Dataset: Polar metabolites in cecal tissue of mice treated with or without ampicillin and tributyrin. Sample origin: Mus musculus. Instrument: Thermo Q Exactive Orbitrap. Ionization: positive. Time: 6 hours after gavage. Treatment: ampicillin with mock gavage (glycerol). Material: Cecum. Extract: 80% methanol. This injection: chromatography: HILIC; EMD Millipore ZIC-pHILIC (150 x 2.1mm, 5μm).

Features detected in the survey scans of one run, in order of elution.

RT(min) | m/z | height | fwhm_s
8.24 | 516.300 | 8.3e4 | 23
8.26 | 226.082 | 2.5e5 | 13
8.26 | 253.118 | 1.1e5 | 19
8.26 | 217.118 | 8.9e4 | 17
8.26 | 88.050 | 8.8e4 | 54
8.30 | 156.102 | 2.8e5 | 21
8.30 | 115.086 | 1.7e5 | 13
8.30 | 213.087 | 1.2e5 | 12
8.30 | 240.098 | 1.2e5 | 19
8.30 | 124.039 | 1.2e5 | 19
8.30 | 485.120 | 1.6e5 | 17
8.30 | 461.254 | 9.7e4 | 17
8.33 | 219.134 | 3.4e5 | 29
8.33 | 307.151 | 2.8e5 | 21
8.33 | 182.104 | 2.0e5 | 19
8.33 | 274.140 | 1.7e5 | 17
8.33 | 169.061 | 1.3e5 | 25
8.33 | 188.092 | 1.2e5 | 34
8.33 | 197.128 | 1.1e5 | 17
8.33 | 55.029 | 7.6e4 | 8
8.33 | 161.092 | 7.3e4 | 17
8.36 | 295.066 | 6.8e5 | 13
8.36 | 72.983 | 3.6e5 | 13
8.36 | 311.040 | 1.1e5 | 15
8.36 | 236.150 | 6.5e4 | 15
8.39 | 178.072 | 3.0e5 | 15
8.39 | 58.065 | 1.9e5 | 6
8.39 | 55.029 | 1.3e5 | 10
8.39 | 147.092 | 6.8e4 | 15
8.40 | 780.389 | 3.3e5 | 25
8.42 | 208.064 | 1.2e5 | 19
8.42 | 154.061 | 9.3e4 | 17
8.42 | 178.086 | 9.1e4 | 17
8.42 | 154.072 | 8.5e4 | 15
8.42 | 113.071 | 7.2e4 | 76
8.46 | 86.096 | 4.5e5 | 25
8.46 | 200.054 | 1.7e5 | 17
8.46 | 112.087 | 1.6e5 | 176
8.46 | 95.060 | 1.5e5 | 82
8.46 | 136.993 | 7.2e4 | 19
8.46 | 185.092 | 7.0e4 | 21
8.46 | 200.092 | 6.4e4 | 27
8.46 | 611.267 | 3.9e5 | 17
8.46 | 531.310 | 1.6e5 | 17
8.46 | 661.139 | 7.3e4 | 15
8.49 | 128.070 | 2.0e5 | 50
8.49 | 186.113 | 9.4e4 | 21
8.49 | 195.080 | 8.3e4 | 13
8.52 | 166.072 | 4.7e5 | 13
8.52 | 189.123 | 2.7e5 | 25
8.52 | 218.102 | 1.4e5 | 32
8.52 | 269.161 | 1.3e5 | 25
8.52 | 311.160 | 1.3e5 | 19
8.52 | 225.123 | 1.1e5 | 17
8.52 | 108.048 | 1.0e5 | 21
8.52 | 142.086 | 1.0e5 | 42
8.52 | 219.170 | 7.0e4 | 10
8.52 | 541.075 | 3.3e5 | 15
8.52 | 525.101 | 3.1e5 | 15
8.52 | 684.357 | 7.3e4 | 29
8.52 | 656.183 | 7.2e4 | 27
8.55 | 200.176 | 4.2e5 | 17
8.55 | 200.128 | 3.2e5 | 25
8.55 | 203.103 | 3.1e5 | 21
8.55 | 170.081 | 2.4e5 | 31
8.55 | 58.065 | 2.1e5 | 9
8.55 | 146.081 | 2.0e5 | 38
8.55 | 395.203 | 2.0e5 | 21
8.55 | 259.129 | 1.6e5 | 19
8.55 | 160.133 | 1.5e5 | 17
8.55 | 224.139 | 1.3e5 | 19
8.55 | 158.154 | 1.2e5 | 59
8.55 | 116.143 | 1.2e5 | 25
8.55 | 156.077 | 7.7e4 | 17
8.55 | 129.102 | 7.0e4 | 25
8.55 | 301.140 | 6.4e4 | 13
8.56 | 606.182 | 1.6e5 | 15
8.58 | 210.076 | 2.9e5 | 21
8.58 | 114.055 | 2.0e5 | 31
8.58 | 245.059 | 1.2e5 | 42
8.59 | 484.302 | 1.3e5 | 44
8.59 | 653.172 | 1.2e5 | 17
8.61 | 192.065 | 2.5e5 | 17
8.65 | 176.092 | 5.2e5 | 17
8.65 | 172.116 | 3.0e5 | 75
8.65 | 143.118 | 2.4e5 | 21
8.65 | 155.118 | 1.6e5 | 15
8.65 | 160.097 | 1.4e5 | 46
8.65 | 276.181 | 1.2e5 | 15
8.65 | 206.102 | 7.5e4 | 15
8.68 | 182.027 | 3.1e5 | 15
8.68 | 164.092 | 2.8e5 | 21
8.68 | 168.066 | 2.3e5 | 23
8.68 | 207.080 | 1.6e5 | 17
8.68 | 182.118 | 1.6e5 | 17
8.68 | 148.060 | 1.1e5 | 32
8.68 | 278.212 | 6.5e4 | 42
8.68 | 169.134 | 6.5e4 | 10
8.71 | 139.123 | 6.4e5 | 17
8.71 | 134.081 | 5.5e5 | 52
8.71 | 157.170 | 2.8e5 | 67
8.71 | 85.028 | 2.2e5 | 8
8.71 | 186.076 | 2.1e5 | 19
8.71 | 130.050 | 1.7e5 | 27
8.71 | 244.191 | 1.4e5 | 54
8.71 | 172.097 | 1.4e5 | 54
8.71 | 180.102 | 8.4e4 | 23
8.71 | 408.186 | 7.3e4 | 34
8.71 | 96.044 | 6.9e4 | 67
8.71 | 98.096 | 6.7e4 | 38
8.74 | 276.196 | 4.0e5 | 54
8.74 | 164.074 | 1.0e5 | 13
8.75 | 591.354 | 1.9e5 | 25
8.77 | 144.066 | 1.8e5 | 36
8.77 | 60.081 | 1.2e5 | 44
8.77 | 147.065 | 1.0e5 | 21
8.77 | 103.086 | 1.0e5 | 50
8.77 | 250.080 | 7.0e4 | 15
8.77 | 109.101 | 6.7e4 | 40
8.78 | 512.268 | 1.2e5 | 17
8.78 | 529.295 | 9.2e4 | 17
8.81 | 136.112 | 7.0e5 | 12
8.81 | 123.055 | 6.9e5 | 48
8.81 | 132.066 | 6.0e5 | 21
8.81 | 144.982 | 5.5e5 | 46
8.81 | 106.086 | 5.1e5 | 25
8.81 | 232.118 | 3.7e5 | 21
8.81 | 260.161 | 3.1e5 | 42
8.81 | 191.085 | 2.2e5 | 15
8.81 | 125.107 | 1.3e5 | 63
8.81 | 120.065 | 1.2e5 | 34
8.81 | 84.081 | 1.1e5 | 19
8.81 | 342.202 | 1.0e5 | 27
8.81 | 100.039 | 9.7e4 | 48
8.81 | 116.107 | 9.1e4 | 38
8.81 | 242.100 | 8.1e4 | 19
8.81 | 98.060 | 7.1e4 | 52
8.84 | 226.082 | 2.5e5 | 17
8.84 | 88.021 | 2.0e5 | 8
8.84 | 126.055 | 1.1e5 | 29
8.84 | 122.081 | 8.7e4 | 34
8.84 | 278.160 | 7.8e4 | 10
8.84 | 89.071 | 6.9e4 | 50
8.84 | 439.186 | 1.6e5 | 17
8.87 | 114.091 | 4.4e5 | 34
8.87 | 58.064 | 2.2e5 | 10
8.87 | 146.980 | 2.1e5 | 50
8.87 | 115.123 | 1.6e5 | 29
8.87 | 226.180 | 1.2e5 | 50
8.87 | 113.047 | 1.1e5 | 15
8.87 | 101.107 | 1.0e5 | 34
8.87 | 127.086 | 1.0e5 | 87
8.87 | 126.128 | 8.1e4 | 10
8.87 | 137.115 | 7.4e4 | 15
8.87 | 185.128 | 7.3e4 | 17
8.87 | 260.149 | 6.9e4 | 11
8.88 | 447.093 | 6.7e5 | 19
8.88 | 501.209 | 8.3e4 | 19
8.90 | 105.074 | 4.5e5 | 46
8.90 | 158.081 | 3.9e5 | 46
8.90 | 163.133 | 3.3e5 | 65
8.90 | 79.021 | 3.1e5 | 255
8.90 | 129.066 | 2.6e5 | 19
8.90 | 102.091 | 2.6e5 | 19
8.90 | 287.127 | 2.4e5 | 17
8.90 | 135.102 | 2.4e5 | 251
8.90 | 434.196 | 2.4e5 | 19
8.90 | 139.098 | 2.3e5 | 17
8.90 | 222.020 | 2.1e5 | 15
8.90 | 143.154 | 2.1e5 | 42
8.90 | 182.081 | 1.7e5 | 15
8.90 | 129.138 | 1.6e5 | 75
8.90 | 206.045 | 1.5e5 | 13
8.90 | 59.072 | 1.5e5 | 10
8.90 | 279.134 | 1.3e5 | 21
8.90 | 140.082 | 1.2e5 | 97
8.90 | 155.107 | 1.2e5 | 48
8.90 | 171.185 | 1.1e5 | 13
8.90 | 70.065 | 9.7e4 | 57
8.90 | 130.123 | 7.5e4 | 25
8.90 | 87.055 | 7.4e4 | 42
8.90 | 294.145 | 7.0e4 | 10
8.91 | 472.152 | 6.6e4 | 17
8.93 | 130.086 | 4.5e5 | 34
8.93 | 297.144 | 3.7e5 | 13
8.93 | 162.076 | 2.5e5 | 25
8.93 | 150.077 | 1.4e5 | 17
8.93 | 313.139 | 9.5e4 | 13
8.93 | 187.108 | 9.1e4 | 13
8.93 | 84.044 | 8.7e4 | 8
8.93 | 186.112 | 8.2e4 | 15
8.94 | 456.178 | 8.1e4 | 17
8.96 | 72.983 | 6.5e5 | 8
8.96 | 138.034 | 5.9e5 | 17
8.96 | 258.109 | 1.8e5 | 8
8.96 | 152.070 | 1.7e5 | 25
8.96 | 246.109 | 1.6e5 | 11
8.96 | 126.066 | 1.6e5 | 11
8.96 | 244.111 | 1.2e5 | 11
8.96 | 166.107 | 9.4e4 | 8
